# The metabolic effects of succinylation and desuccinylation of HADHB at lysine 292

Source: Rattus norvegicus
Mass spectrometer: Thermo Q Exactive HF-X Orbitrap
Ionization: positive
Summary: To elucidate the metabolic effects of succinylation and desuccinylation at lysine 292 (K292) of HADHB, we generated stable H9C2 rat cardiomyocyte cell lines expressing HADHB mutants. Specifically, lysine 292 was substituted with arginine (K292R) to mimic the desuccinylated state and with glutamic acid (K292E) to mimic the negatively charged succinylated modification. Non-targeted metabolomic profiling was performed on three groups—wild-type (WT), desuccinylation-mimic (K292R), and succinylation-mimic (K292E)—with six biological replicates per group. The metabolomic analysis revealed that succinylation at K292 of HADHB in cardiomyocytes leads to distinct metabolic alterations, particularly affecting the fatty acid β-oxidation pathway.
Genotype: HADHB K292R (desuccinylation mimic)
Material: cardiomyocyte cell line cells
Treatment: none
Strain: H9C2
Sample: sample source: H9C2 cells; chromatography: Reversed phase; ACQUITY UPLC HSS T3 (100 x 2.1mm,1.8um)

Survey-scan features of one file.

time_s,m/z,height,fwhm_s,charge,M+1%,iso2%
255,793.747,1.1e6,7,-,-,-
255,213.983,8.7e5,9,-,-,-
256,290.143,8.5e6,5,1,14,-
256,238.090,6.5e6,4,1,20,-
256,278.989,1.6e6,5,-,-,-
256,177.112,1.5e6,6,-,-,-
256,199.095,1.0e6,8,-,-,-
257,304.157,3.7e6,5,-,-,-
257,119.049,1.9e6,5,-,-,-
257,147.031,9.2e5,22,-,-,-
257,98.060,7.7e5,10,-,-,-
258,933.222,3.1e6,4,-,-,-
258,557.987,1.8e6,6,3,88,-
258,170.117,1.2e6,6,-,-,-
258,126.022,9.2e5,14,-,-,-
259,305.222,2.5e6,6,-,-,-
259,111.541,1.1e6,16,-,-,-
259,180.045,8.1e5,25,-,-,-
259,225.042,3.0e6,5,-,-,-
259,183.138,1.5e6,16,-,-,-
259,124.076,1.2e6,14,-,-,-
259,223.131,1.1e6,14,-,-,-
259,172.956,8.2e5,15,-,-,-
260,637.364,2.2e6,5,2,49,-
260,163.112,1.9e6,7,-,-,-
260,755.853,1.6e6,8,-,-,-
260,880.771,1.5e6,10,-,-,-
260,182.031,1.0e6,8,-,-,-
260,129.091,8.1e5,12,-,-,-
260,235.154,7.6e5,5,-,-,-
260,93.070,7.5e5,6,-,-,-
261,150.091,4.3e6,5,-,-,-
261,794.540,1.3e6,5,-,-,-
261,244.155,1.2e6,9,-,-,-
261,251.126,9.1e5,8,-,-,-
261,335.279,8.1e5,16,-,-,-
262,142.123,2.1e6,18,-,-,-
262,257.136,1.5e6,8,-,-,-
262,209.038,1.5e6,4,-,-,-
262,213.148,1.2e6,32,-,-,-
262,246.170,1.2e6,6,-,-,-
262,253.142,1.1e6,6,-,-,-
262,620.933,8.7e5,4,-,-,-
262,83.067,1.1e6,15,-,-,-
262,136.076,1.1e6,55,-,-,-
262,636.190,8.6e5,3,-,-,-
263,835.317,2.8e6,8,-,-,-
263,216.160,2.6e6,6,-,-,-
263,198.149,1.7e6,4,-,-,-
263,448.211,1.7e6,11,-,-,-
263,267.120,1.1e6,8,-,-,-
263,188.128,9.2e5,5,-,-,-
264,218.121,4.2e6,5,-,-,-
264,262.164,1.6e6,8,-,-,-
264,149.096,9.3e5,22,-,-,-
264,104.031,7.6e5,11,-,-,-
264,310.113,7.4e5,17,-,-,-
265,177.127,1.3e6,8,-,-,-
265,170.154,7.6e5,4,-,-,-
265,793.399,1.7e6,6,-,-,-
265,340.158,1.4e6,4,-,-,-
265,353.186,1.0e6,4,-,-,-
266,589.300,4.5e6,4,1,30,-
266,129.128,2.4e6,20,-,-,-
266,611.280,2.0e6,4,-,-,-
266,166.106,1.4e6,4,-,-,-
266,345.221,1.4e6,4,-,-,-
266,126.033,1.1e6,20,-,-,-
267,933.283,5.6e6,4,-,-,-
268,183.078,7.6e6,6,-,-,-
268,198.005,4.7e6,5,-,-,-
268,604.221,2.2e6,4,-,-,-
268,201.089,8.0e5,5,-,-,-
269,131.086,2.1e6,6,-,-,-
269,209.153,7.8e5,8,-,-,-
270,173.133,5.9e6,6,-,-,-
270,190.159,5.2e6,7,-,-,-
270,117.070,1.2e6,7,-,-,-
270,136.940,9.7e5,17,-,-,-
270,215.982,8.0e5,8,-,-,-
271,291.236,2.4e6,5,-,-,-
271,756.040,2.0e6,6,-,-,-
271,163.075,1.5e6,5,-,-,-
271,244.154,8.9e5,5,-,-,-
271,223.064,8.6e5,14,-,-,-
271,793.591,2.8e6,6,-,-,-
271,755.660,2.2e6,11,-,-,-
271,329.157,8.3e5,5,-,-,-
272,99.081,2.5e6,9,-,-,-
272,187.065,1.7e6,8,-,-,-
272,130.123,1.6e6,5,-,-,-
272,83.055,9.0e5,10,-,-,-
273,239.125,2.8e6,5,-,-,-
273,793.495,2.7e6,7,-,-,-
273,172.170,1.2e6,9,-,-,-
274,157.025,4.9e6,5,-,-,-
274,165.011,2.1e6,3,-,-,-
274,221.115,1.5e6,15,-,-,-
274,126.033,8.0e5,6,-,-,-
275,881.547,6.7e6,4,-,-,-
275,171.150,3.8e6,10,-,-,-
275,225.042,1.8e6,4,-,-,-
275,211.170,8.5e5,4,-,-,-
276,83.067,9.1e5,4,-,-,-
276,215.127,8.3e5,7,-,-,-
276,684.198,8.2e5,9,-,-,-
277,835.151,5.3e6,4,-,-,-
277,95.050,2.3e6,6,-,-,-
277,156.138,1.0e6,4,-,-,-
277,722.885,3.4e6,5,2,82,-
277,233.116,1.3e6,18,-,-,-
277,267.122,1.1e6,4,-,-,-
278,835.308,2.8e6,7,-,-,-
278,228.159,1.1e6,5,-,-,-
278,186.034,7.6e5,6,-,-,-
278,283.031,7.6e5,3,-,-,-
279,367.237,1.2e6,5,-,-,-
279,209.117,1.1e6,9,-,-,-
280,933.697,4.1e6,5,-,-,-
280,318.174,2.4e6,7,-,-,-
280,834.312,2.3e6,4,-,-,-
280,173.086,1.9e6,7,-,-,-
280,138.091,9.7e5,5,-,-,-
280,268.998,7.6e5,10,-,-,-
280,881.886,3.0e6,10,-,-,-
280,163.112,8.4e5,8,-,-,-
281,793.639,2.3e6,5,-,-,-
281,877.547,1.4e6,5,-,-,-
281,578.239,1.2e6,5,-,-,-
282,461.162,1.4e6,5,-,-,-
282,636.190,1.0e6,5,-,-,-
282,221.154,8.8e5,10,-,-,-
283,881.489,4.6e6,10,-,-,-
283,181.122,3.5e6,20,-,-,-
283,216.160,1.5e6,20,-,-,-
283,151.005,1.1e6,46,-,-,-
283,253.143,9.6e5,31,-,-,-
283,160.043,9.6e6,6,-,-,-
283,176.070,7.0e6,5,-,-,-
283,232.101,1.2e6,4,-,-,-
283,357.086,1.0e6,3,-,-,-
284,881.718,3.7e6,7,-,-,-
284,793.795,1.9e6,4,-,-,-
284,114.038,1.7e6,4,-,-,-
285,177.127,2.2e6,7,-,-,-
285,281.138,1.9e6,7,-,-,-
285,291.241,1.9e6,4,-,-,-
285,269.175,1.1e6,13,-,-,-
285,120.966,1.0e6,40,-,-,-
286,320.206,1.1e6,4,-,-,-
286,462.227,1.1e6,9,-,-,-
286,147.080,9.2e5,5,-,-,-
286,242.175,1.5e6,3,-,-,-
287,598.827,1.5e6,9,-,-,-
287,286.092,1.4e6,3,-,-,-
288,111.044,8.1e5,13,-,-,-
288,202.970,7.8e5,9,-,-,-
288,123.049,7.4e5,7,-,-,-
289,230.175,8.3e6,4,-,-,-
289,212.164,5.5e6,4,-,-,-
289,881.434,3.2e6,10,-,-,-
289,599.079,1.4e6,8,-,-,-
289,184.169,1.2e6,4,-,-,-
289,342.136,1.0e6,6,-,-,-
289,138.091,9.3e5,7,-,-,-
289,215.127,9.2e5,8,-,-,-
289,149.132,7.6e5,11,-,-,-
290,157.122,9.7e5,5,-,-,-
290,287.048,8.9e5,3,-,-,-
290,207.138,8.8e5,16,-,-,-
290,302.196,8.1e5,3,-,-,-
291,367.131,4.9e6,5,1,23,-
291,95.050,2.8e6,5,-,-,-
291,141.091,2.6e6,10,-,-,-
291,598.575,1.5e6,9,-,-,-
291,261.127,1.2e6,5,-,-,-
291,133.032,1.1e6,7,-,-,-
291,191.106,8.4e5,3,-,-,-
291,112.051,8.3e5,19,-,-,-
291,310.114,8.0e5,49,-,-,-
292,113.096,1.2e6,8,-,-,-
292,168.102,1.2e6,4,-,-,-
292,266.133,9.9e5,3,-,-,-
292,81.053,8.4e5,28,-,-,-
292,251.000,7.5e5,4,-,-,-
294,123.117,3.2e6,20,-,-,-
294,227.164,1.1e6,8,-,-,-
294,249.147,1.0e6,13,-,-,-
295,232.137,5.0e6,6,-,-,-
295,209.132,3.8e6,7,-,-,-
295,200.164,2.3e6,9,-,-,-
295,991.868,1.5e6,7,-,-,-
295,222.185,1.3e6,5,-,-,-
295,89.009,7.8e5,23,-,-,-
295,178.122,7.7e5,4,-,-,-
295,257.222,3.4e6,4,-,-,-
295,198.186,3.3e6,4,-,-,-
295,181.158,1.9e6,2,-,-,-
295,191.143,1.3e6,6,-,-,-
295,240.196,1.1e6,4,-,-,-
295,182.032,7.7e5,7,-,-,-
296,112.896,9.8e5,40,-,-,-
296,146.019,8.2e5,29,-,-,-
297,835.304,4.6e6,5,-,-,-
297,558.248,2.2e6,4,-,-,-
298,110.522,4.5e6,220,-,-,-
298,340.158,3.5e6,4,-,-,-
298,290.268,3.2e6,6,-,-,-
298,202.216,2.2e6,7,-,-,-
298,560.244,1.7e6,8,-,-,-
298,208.155,9.4e5,4,-,-,-
298,180.102,3.0e6,4,-,-,-
298,237.184,2.4e6,5,-,-,-
298,178.099,1.3e6,3,-,-,-
299,332.188,2.2e6,5,-,-,-
299,612.181,9.5e5,20,-,-,-
299,225.148,9.3e5,34,-,-,-
300,80.050,9.4e6,12,-,-,-
300,159.117,6.1e6,4,-,-,-
300,197.153,2.2e6,15,-,-,-
300,117.070,1.2e6,5,-,-,-
300,251.047,7.7e5,15,-,-,-
300,396.147,7.7e5,8,-,-,-
300,293.196,7.4e5,3,-,-,-
301,111.117,3.6e6,9,-,-,-
301,262.237,2.8e6,7,-,-,-
301,153.127,2.5e6,10,-,-,-
301,258.171,2.0e6,7,-,-,-
301,241.178,1.8e6,6,-,-,-
301,833.792,1.3e6,4,-,-,-
301,199.133,1.2e6,38,-,-,-
301,215.164,1.1e6,11,-,-,-
301,115.095,8.8e5,30,-,-,-
301,163.112,8.7e5,17,-,-,-
301,900.966,2.4e6,5,2,111,-
301,901.214,2.2e6,5,-,-,-
301,793.592,1.9e6,10,-,-,-
302,95.050,2.5e6,5,-,-,-
302,233.116,1.1e6,9,-,-,-
302,171.138,1.1e6,26,-,-,-
303,244.227,1.0e6,5,-,-,-
303,263.126,7.9e5,8,-,-,-
303,101.071,7.8e5,24,-,-,-
304,241.104,7.1e6,13,1,12,-
304,139.018,6.3e6,220,-,-,-
304,236.149,3.6e6,13,-,-,-
304,163.075,3.3e6,6,-,-,-
304,229.144,2.7e6,4,-,-,-
304,211.133,2.3e6,16,-,-,-
304,219.122,1.9e6,11,-,-,-
304,318.174,1.4e6,6,-,-,-
304,228.159,1.4e6,5,-,-,-
304,156.138,1.2e6,34,-,-,-
304,115.965,9.8e5,55,-,-,-
304,251.000,7.4e5,5,-,-,-
304,145.065,4.7e6,6,-,-,-
304,167.993,3.0e6,5,-,-,-
304,359.237,1.9e6,5,-,-,-
304,193.122,1.8e6,9,-,-,-
304,149.096,9.2e5,19,-,-,-
304,278.210,8.8e5,4,-,-,-
304,519.136,8.5e5,6,-,-,-
304,175.111,8.1e5,7,-,-,-
304,75.058,7.9e5,9,-,-,-
304,209.117,7.7e5,8,-,-,-
305,300.289,2.3e6,7,-,-,-
305,206.136,1.4e6,6,-,-,-
305,183.988,1.3e6,5,-,-,-
305,111.541,8.7e5,41,-,-,-
305,124.039,7.8e5,24,-,-,-
305,81.045,7.7e5,5,-,-,-
305,121.065,7.4e5,5,-,-,-
306,101.060,9.8e6,16,-,-,-
306,388.225,4.5e6,5,1,24,-
306,83.066,2.0e6,7,-,-,-
306,133.530,1.3e6,75,-,-,-
307,526.255,2.4e6,3,-,-,-
307,269.157,2.2e6,5,-,-,-
307,350.159,2.1e6,2,-,-,-
307,492.236,1.3e6,3,-,-,-
307,121.023,8.9e5,22,-,-,-
307,684.198,7.6e5,14,-,-,-
307,119.086,4.1e6,5,-,-,-
307,636.278,2.2e6,4,-,-,-
307,504.131,1.5e6,4,-,-,-
307,233.175,1.1e6,5,-,-,-
307,126.033,8.3e5,8,-,-,-
308,155.974,9.3e5,42,-,-,-
309,153.993,9.7e5,85,-,-,-
310,337.190,1.9e6,4,-,-,-
310,881.661,1.7e6,7,-,-,-
310,835.150,1.7e6,10,-,-,-
310,381.254,1.0e6,4,-,-,-
310,241.179,8.8e5,7,-,-,-
310,203.143,8.5e5,4,-,-,-
310,237.149,2.8e6,8,-,-,-
310,277.141,1.9e6,5,-,-,-
310,255.158,1.7e6,10,-,-,-
310,364.176,1.3e6,4,-,-,-
310,111.044,9.4e5,23,-,-,-
310,733.557,7.7e5,5,-,-,-
311,180.175,7.9e6,4,-,-,-
311,181.159,3.2e6,4,-,-,-
311,163.148,3.1e6,4,-,-,-
311,245.174,2.3e6,4,-,-,-
311,227.164,2.0e6,5,-,-,-
311,208.170,1.6e6,4,-,-,-
311,138.128,1.6e6,4,-,-,-
311,124.112,1.5e6,4,-,-,-
311,219.138,1.3e6,5,-,-,-
311,510.193,1.1e6,3,-,-,-
311,191.143,1.1e6,9,-,-,-
311,173.133,1.1e6,4,-,-,-
311,93.070,1.0e6,41,-,-,-
311,295.191,9.5e5,10,-,-,-
311,131.086,9.0e5,5,-,-,-
311,202.969,8.7e5,30,-,-,-
311,251.000,8.1e5,6,-,-,-
311,310.164,8.0e5,6,-,-,-
311,328.176,7.6e5,8,-,-,-
311,130.533,7.4e5,10,-,-,-
312,188.107,3.5e6,4,-,-,-
312,111.519,1.9e6,77,-,-,-
312,174.092,1.8e6,4,-,-,-
312,604.427,8.9e5,4,-,-,-
312,153.077,7.6e5,31,-,-,-
313,123.081,8.9e6,8,1,9,-
313,338.143,2.3e6,8,-,-,-
313,295.021,2.3e6,4,-,-,-
313,611.183,1.2e6,43,-,-,-
313,563.912,1.0e6,7,-,-,-
313,215.127,7.8e5,14,-,-,-
313,215.983,1.1e6,58,-,-,-
314,260.168,1.9e6,4,-,-,-
314,249.147,8.5e5,7,-,-,-
314,175.112,8.5e5,6,-,-,-
315,230.175,7.6e6,5,1,15,-
315,213.149,5.4e6,3,1,15,-
315,235.131,4.1e6,6,-,-,-
315,216.160,3.9e6,5,-,-,-
315,137.096,3.5e6,7,-,-,-
315,149.132,1.9e6,9,-,-,-
315,258.206,1.2e6,3,-,-,-
315,139.075,1.2e6,44,-,-,-
315,171.102,7.7e5,8,-,-,-
316,560.245,5.5e6,5,1,25,-
316,236.957,1.1e6,102,-,-,-
316,112.051,8.6e5,14,-,-,-
316,294.173,1.5e6,3,-,-,-
316,483.326,8.0e5,14,-,-,-
317,425.279,3.7e6,11,1,32,-
317,195.065,3.0e6,10,-,-,-
317,167.143,8.4e5,11,-,-,-
318,232.190,6.6e6,4,-,-,-
318,340.195,3.4e6,13,1,25,-
318,219.101,3.4e6,5,-,-,-
318,184.169,1.8e6,4,-,-,-
318,346.204,1.6e6,6,-,-,-
318,752.472,1.5e6,4,-,-,-
319,230.211,2.5e6,4,-,-,-
319,180.102,1.9e6,4,-,-,-
319,769.484,1.1e6,6,-,-,-
319,277.128,1.1e6,4,-,-,-
319,876.541,1.1e6,3,-,-,-
319,302.305,9.8e5,5,-,-,-
319,137.132,3.2e6,5,-,-,-
319,155.143,1.8e6,4,-,-,-
319,933.008,1.5e6,5,-,-,-
319,729.680,1.3e6,3,-,-,-
319,818.510,1.3e6,6,-,-,-
319,791.245,1.0e6,4,-,-,-
320,151.148,2.3e6,6,-,-,-
320,169.159,1.5e6,7,-,-,-
320,785.496,1.1e6,8,-,-,-
321,528.237,1.0e7,4,1,26,-
322,292.153,9.1e6,4,1,18,-
322,214.180,5.6e6,9,1,20,-
322,147.080,1.2e6,13,-,-,-
322,222.112,1.1e6,5,-,-,-
322,563.711,1.0e6,8,-,-,-
322,287.269,1.0e6,6,-,-,-
322,524.208,7.1e6,4,1,28,-
322,348.311,2.1e6,8,-,-,-
322,284.960,1.2e6,4,-,-,-
323,306.169,4.2e6,4,-,-,-
323,261.112,3.7e6,5,-,-,-
323,275.128,1.8e6,4,-,-,-
323,490.259,1.7e6,9,-,-,-
323,310.165,1.5e6,4,-,-,-
323,286.958,1.5e6,4,-,-,-
323,293.138,9.5e5,5,-,-,-
323,851.528,7.6e5,8,-,-,-
324,233.118,2.1e6,6,-,-,-
324,301.010,2.1e6,3,-,-,-
324,267.160,2.0e6,10,-,-,-
324,247.133,1.3e6,5,-,-,-
324,718.542,8.6e5,6,-,-,-
324,143.107,7.5e5,10,-,-,-
325,258.221,6.8e6,8,1,21,-
325,276.233,6.4e6,8,1,22,-
